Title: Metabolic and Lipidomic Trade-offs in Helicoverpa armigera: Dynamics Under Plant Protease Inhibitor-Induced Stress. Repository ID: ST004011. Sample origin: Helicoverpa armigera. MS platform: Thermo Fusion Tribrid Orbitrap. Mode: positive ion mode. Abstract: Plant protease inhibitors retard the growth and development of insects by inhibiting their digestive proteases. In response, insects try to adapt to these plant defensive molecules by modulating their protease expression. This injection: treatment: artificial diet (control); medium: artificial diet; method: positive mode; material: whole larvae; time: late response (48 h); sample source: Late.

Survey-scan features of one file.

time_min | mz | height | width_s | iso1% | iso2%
1.29 | 518.2821 | 1.1e5 | 18 | - | -
1.29 | 463.2538 | 8.6e4 | 13 | - | -
1.29 | 286.2723 | 5.7e4 | 9 | - | -
1.29 | 641.2661 | 4.4e4 | 9 | - | -
1.29 | 281.2090 | 4.1e4 | 33 | - | -
1.29 | 566.2456 | 3.9e4 | 11 | - | -
1.32 | 544.2635 | 4.3e5 | 14 | 32 | -
1.32 | 327.2507 | 4.0e5 | 22 | 24 | -
1.32 | 407.2877 | 3.2e5 | 25 | 36 | -
1.32 | 407.2765 | 2.9e5 | 15 | 19 | 89
1.32 | 360.3083 | 2.1e5 | 14 | - | -
1.32 | 299.2560 | 1.5e5 | 14 | - | -
1.32 | 723.4165 | 1.3e5 | 9 | - | -
1.32 | 359.2961 | 1.1e5 | 16 | - | -
1.32 | 767.4088 | 9.7e4 | 9 | - | -
1.32 | 483.2897 | 8.5e4 | 13 | - | -
1.32 | 297.2042 | 7.3e4 | 9 | - | -
1.32 | 408.2716 | 7.1e4 | 7 | - | -
1.32 | 504.8235 | 6.3e4 | 11 | - | -
1.32 | 373.1728 | 6.0e4 | 18 | - | -
1.32 | 363.1908 | 5.7e4 | 14 | - | -
1.32 | 382.2902 | 5.5e4 | 11 | - | -
1.32 | 555.8519 | 5.2e4 | 25 | - | -
1.32 | 461.3077 | 5.2e4 | 11 | - | -
1.32 | 721.4015 | 5.1e4 | 7 | - | -
1.32 | 449.2956 | 5.0e4 | 9 | - | -
1.32 | 386.3239 | 4.6e4 | 13 | - | -
1.32 | 425.1857 | 3.7e4 | 9 | - | -
1.35 | 330.2616 | 7.7e5 | 18 | 20 | -
1.35 | 577.2736 | 2.9e5 | 15 | 32 | -
1.35 | 330.2979 | 2.7e5 | 11 | 28 | -
1.35 | 447.2692 | 1.8e5 | 15 | 27 | -
1.35 | 312.2511 | 1.7e5 | 13 | - | -
1.35 | 325.2351 | 1.7e5 | 18 | 18 | -
1.35 | 478.3343 | 1.2e5 | 13 | 28 | -
1.35 | 463.2429 | 1.1e5 | 11 | - | -
1.35 | 429.2241 | 1.1e5 | 11 | - | -
1.35 | 357.1986 | 1.1e5 | 22 | - | -
1.35 | 472.3602 | 9.6e4 | 13 | - | -
1.35 | 378.2378 | 8.5e4 | 15 | - | -
1.35 | 542.2455 | 8.3e4 | 16 | - | -
1.35 | 272.2930 | 7.1e4 | 11 | - | -
1.35 | 512.3315 | 6.6e4 | 15 | - | -
1.35 | 672.7628 | 5.7e4 | 13 | - | -
1.35 | 445.2851 | 5.4e4 | 55 | - | -
1.35 | 323.2556 | 4.5e4 | 15 | - | -
1.35 | 241.1934 | 4.5e4 | 18 | - | -
1.35 | 279.2389 | 4.4e4 | 11 | - | -
1.35 | 321.2401 | 4.3e4 | 16 | - | -
1.35 | 424.2431 | 4.0e4 | 11 | - | -
1.35 | 258.1083 | 3.6e4 | 24 | - | -
1.38 | 466.2897 | 5.1e5 | 16 | 25 | -
1.38 | 671.4430 | 4.6e5 | 11 | 41 | -
1.38 | 649.4612 | 4.5e5 | 11 | 37 | -
1.38 | 322.2717 | 3.8e5 | 15 | 25 | -
1.38 | 516.3050 | 3.6e5 | 15 | 29 | -
1.38 | 261.2195 | 3.5e5 | 15 | 21 | -
1.38 | 663.2865 | 2.7e5 | 23 | 33 | -
1.38 | 252.2304 | 2.4e5 | 11 | 23 | -
1.38 | 687.4171 | 2.4e5 | 11 | 45 | -
1.38 | 307.2246 | 2.1e5 | 18 | 32 | -
1.38 | 647.4454 | 1.9e5 | 15 | 41 | -
1.38 | 332.2773 | 1.7e5 | 16 | 15 | -
1.38 | 362.2640 | 1.7e5 | 16 | - | -
1.38 | 339.2868 | 1.3e5 | 13 | - | -
1.38 | 285.1830 | 8.2e4 | 22 | - | -
1.38 | 265.2142 | 7.8e4 | 36 | - | -
1.38 | 463.3023 | 7.6e4 | 13 | - | -
1.38 | 685.4014 | 7.6e4 | 11 | - | -
1.38 | 280.2615 | 7.2e4 | 11 | - | -
1.38 | 243.2090 | 6.9e4 | 13 | - | -
1.38 | 267.1725 | 6.8e4 | 11 | - | -
1.38 | 414.2334 | 6.8e4 | 9 | - | -
1.38 | 430.2074 | 5.8e4 | 9 | - | -
1.38 | 1007.6684 | 5.6e4 | 7 | - | -
1.38 | 283.2247 | 5.5e4 | 22 | - | -
1.38 | 784.5805 | 5.2e4 | 54 | - | -
1.38 | 477.3158 | 4.8e4 | 13 | - | -
1.38 | 270.2408 | 4.4e4 | 22 | - | -
1.41 | 673.4587 | 7.2e5 | 11 | 39 | 9
1.41 | 359.2143 | 3.7e5 | 16 | 22 | -
1.41 | 651.4772 | 3.1e5 | 9 | 36 | -
1.41 | 454.2898 | 2.7e5 | 15 | 20 | -
1.41 | 689.4329 | 2.6e5 | 11 | 36 | -
1.41 | 260.2566 | 1.9e5 | 13 | - | -
1.41 | 375.1881 | 1.7e5 | 15 | 23 | -
1.41 | 669.4274 | 1.3e5 | 13 | 60 | -
1.41 | 310.2435 | 1.1e5 | 22 | - | -
1.41 | 413.2846 | 9.9e4 | 13 | - | -
1.41 | 508.2635 | 9.6e4 | 16 | - | -
1.41 | 317.3140 | 9.1e4 | 11 | - | -
1.41 | 400.3394 | 9.0e4 | 11 | - | -
1.41 | 985.6863 | 8.7e4 | 9 | - | -
1.41 | 781.9774 | 8.5e4 | 9 | 67 | -
1.41 | 987.7023 | 8.4e4 | 9 | - | -
1.41 | 1009.6838 | 6.3e4 | 7 | - | -
1.41 | 437.3231 | 6.0e4 | 11 | - | -
1.41 | 507.2684 | 5.7e4 | 15 | - | -
1.41 | 521.9882 | 5.5e4 | 9 | - | -
1.41 | 542.2795 | 5.4e4 | 11 | - | -
